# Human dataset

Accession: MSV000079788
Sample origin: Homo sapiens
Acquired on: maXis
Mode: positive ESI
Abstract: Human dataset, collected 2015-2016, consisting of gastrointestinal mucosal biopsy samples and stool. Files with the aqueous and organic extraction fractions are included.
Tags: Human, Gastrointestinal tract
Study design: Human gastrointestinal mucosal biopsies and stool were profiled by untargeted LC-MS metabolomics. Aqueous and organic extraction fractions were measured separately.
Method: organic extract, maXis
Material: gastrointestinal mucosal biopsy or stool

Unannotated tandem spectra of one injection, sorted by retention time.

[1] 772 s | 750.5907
idx	mass	Intensity %
1	95.0920	38
2	135.1279	28
3	184.0839	33
4	292.3209	26
5	359.2792	38
6	361.2979	51
7	363.3096	100
8	390.3015	52
9	605.5836	26
10	611.5777	28

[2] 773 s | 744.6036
idx	mass	Intensity %
1	123.1247	4
2	125.0069	4
3	184.0855	100
4	185.0905	7
5	265.2713	5
6	339.3096	4
7	603.5731	39
8	604.5749	15
9	605.5788	4
10	742.6215	7

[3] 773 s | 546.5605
idx	mass	Intensity %
1	151.1249	12
2	192.8050	10
3	197.0902	9
4	239.8563	10
5	250.2646	9
6	262.2692	100
7	263.2751	14
8	264.2827	11
9	280.2852	34
10	402.2812	13

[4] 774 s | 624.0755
idx	mass	Intensity %
1	331.9771	3
2	351.9826	2
3	393.9969	4
4	414.0043	3
5	476.0232	4
6	478.0217	5
7	540.0417	13
8	558.0522	3
9	622.0707	100
10	624.0781	4

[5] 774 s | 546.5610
idx	mass	Intensity %
1	101.0751	6
2	250.2699	16
3	253.2878	7
4	257.1353	7
5	262.2713	100
6	263.2788	18
7	264.2836	19
8	265.2850	14
9	280.2832	11
10	546.5551	7

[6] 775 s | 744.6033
idx	mass	Intensity %
1	121.1092	6
2	184.0858	100
3	185.0892	9
4	247.2584	4
5	265.2691	14
6	308.3177	6
7	603.5745	90
8	604.5786	58
9	605.5800	14
10	742.6222	8

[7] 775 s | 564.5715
idx	mass	Intensity %
1	250.2702	14
2	252.2851	6
3	262.2705	100
4	263.2741	25
5	264.2860	47
6	265.2881	13
7	280.2817	24
8	281.2848	5
9	282.2986	11
10	546.5613	5

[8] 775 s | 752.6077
idx	mass	Intensity %
1	133.1100	18
2	361.2960	28
3	362.3063	25
4	363.3120	100
5	364.3195	35
6	387.3163	41
7	389.3309	73
8	390.3030	19
9	390.3347	55
10	611.5808	20

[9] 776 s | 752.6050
idx	mass	Intensity %
1	147.1290	27
2	203.1882	25
3	279.2836	37
4	358.3296	22
5	361.2936	41
6	363.3132	78
7	364.3179	24
8	387.3123	29
9	389.3288	100
10	390.3073	35

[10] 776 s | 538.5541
idx	mass	Intensity %
1	252.2840	14
2	256.2791	9
3	264.2856	100
4	265.2891	21
5	266.2986	8
6	282.2975	21
7	283.2993	4
8	284.3129	13
9	522.5587	13
10	523.5593	5

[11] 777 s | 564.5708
idx	mass	Intensity %
1	250.2692	7
2	252.2841	20
3	262.2706	76
4	263.2721	17
5	264.2854	100
6	265.2881	13
7	280.2805	12
8	282.2980	19
9	546.5609	11
10	547.5621	5

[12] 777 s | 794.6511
idx	mass	Intensity %
1	119.8786	6
2	125.0034	5
3	159.1231	6
4	184.0863	100
5	185.0892	13
6	325.3307	5
7	652.5913	5
8	653.5900	16
9	654.5948	11
10	794.6611	11

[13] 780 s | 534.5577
idx	mass	Intensity %
1	243.1487	9
2	252.2832	16
3	256.2763	9
4	264.2849	100
5	266.2999	11
6	278.3011	28
7	280.2830	25
8	282.2996	20
9	298.2905	10
10	432.3325	9

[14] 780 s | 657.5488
idx	mass	Intensity %
1	107.0953	9
2	109.0730	9
3	129.0833	12
4	135.1283	9
5	151.1587	9
6	317.2267	18
7	373.2562	9
8	375.2734	11
9	501.3788	9
10	657.5488	100

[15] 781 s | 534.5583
idx	mass	Intensity %
1	252.2829	20
2	256.2789	12
3	262.2694	12
4	264.2836	100
5	265.2932	12
6	266.2958	15
7	278.3049	29
8	282.2958	42
9	520.5402	11
10	532.5137	10

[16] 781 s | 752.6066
idx	mass	Intensity %
1	137.1438	10
2	266.3014	9
3	361.3019	10
4	363.3132	20
5	364.2859	13
6	365.3047	9
7	387.3145	9
8	389.3283	100
9	390.3317	40
10	611.5816	10

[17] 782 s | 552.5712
idx	mass	Intensity %
1	250.2683	6
2	252.2847	9
3	264.2852	100
4	265.2896	24
5	266.2994	8
6	278.3025	34
7	279.3055	7
8	282.2958	21
9	296.3122	7
10	534.5565	7

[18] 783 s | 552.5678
idx	mass	Intensity %
1	250.2681	8
2	252.2858	10
3	264.2852	100
4	265.2872	20
5	266.2979	7
6	278.3009	30
7	279.3049	8
8	282.2968	18
9	296.3128	6
10	504.5385	4

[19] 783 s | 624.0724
idx	mass	Intensity %
1	393.9945	3
2	414.0029	2
3	456.0151	4
4	476.0221	4
5	478.0181	6
6	540.0389	12
7	541.0433	2
8	558.0510	5
9	622.0687	100

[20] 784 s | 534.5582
idx	mass	Intensity %
1	250.2714	15
2	252.2851	14
3	264.2850	100
4	265.2898	13
5	278.3029	32
6	280.2787	14
7	282.2978	31
8	307.8286	10
9	389.2371	13
10	390.2376	25

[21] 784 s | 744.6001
idx	mass	Intensity %
1	137.1415	6
2	184.0857	56
3	185.0901	10
4	264.2562	6
5	265.2717	7
6	308.3135	7
7	339.3141	5
8	603.5725	100
9	604.5778	40
10	605.5776	8

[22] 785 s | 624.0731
idx	mass	Intensity %
1	393.9937	4
2	414.0047	2
3	416.0011	3
4	456.0173	3
5	476.0263	3
6	478.0198	6
7	540.0403	15
8	558.0499	5
9	622.0692	100
10	624.0744	3

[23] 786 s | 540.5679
idx	mass	Intensity %
1	252.2829	10
2	253.2899	12
3	256.2812	19
4	264.2855	100
5	265.2897	37
6	268.3160	19
7	282.3009	18
8	283.3009	15
9	284.3116	22
10	522.5677	13

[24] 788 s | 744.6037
idx	mass	Intensity %
1	95.0911	9
2	149.1413	9
3	151.1566	10
4	184.0860	72
5	263.2562	9
6	267.2870	11
7	339.3156	9
8	603.5758	100
9	604.5782	42
10	605.5806	16

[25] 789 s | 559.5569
idx	mass	Intensity %
1	216.9106	1
2	221.1557	1
3	223.1616	1
4	282.2926	1
5	329.8589	2
6	360.8669	1
7	437.8001	2
8	476.3975	1
9	557.8541	1
10	559.5559	100

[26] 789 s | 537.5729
idx	mass	Intensity %
1	253.2968	3
2	256.2813	4
3	264.2862	13
4	265.2866	3
5	281.3160	19
6	282.3001	100
7	283.3018	20
8	299.3267	21
9	300.3311	5
10	535.3619	6

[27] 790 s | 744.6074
idx	mass	Intensity %
1	165.1787	7
2	184.0865	100
3	185.0907	9
4	265.2681	8
5	306.2970	6
6	308.3161	7
7	603.5764	67
8	603.7043	6
9	604.5799	37
10	605.5848	15

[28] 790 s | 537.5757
idx	mass	Intensity %
1	252.2865	3
2	264.2880	9
3	265.2944	3
4	281.3155	15
5	282.3001	100
6	283.3040	28
7	299.3303	23
8	502.5402	3
9	535.3629	5
10	537.5765	5

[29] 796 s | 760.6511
idx	mass	Intensity %
1	125.0126	10
2	146.9916	13
3	184.0894	100
4	185.0922	8
5	373.3106	7
6	574.5423	11
7	725.5684	7
8	757.6143	7
9	758.6343	11
10	760.6555	11

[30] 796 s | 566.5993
idx	mass	Intensity %
1	236.2572	4
2	252.2907	9
3	264.2909	100
4	265.2948	24
5	266.2966	5
6	282.3036	19
7	283.3064	6
8	292.3257	24
9	293.3308	4
10	548.5856	10
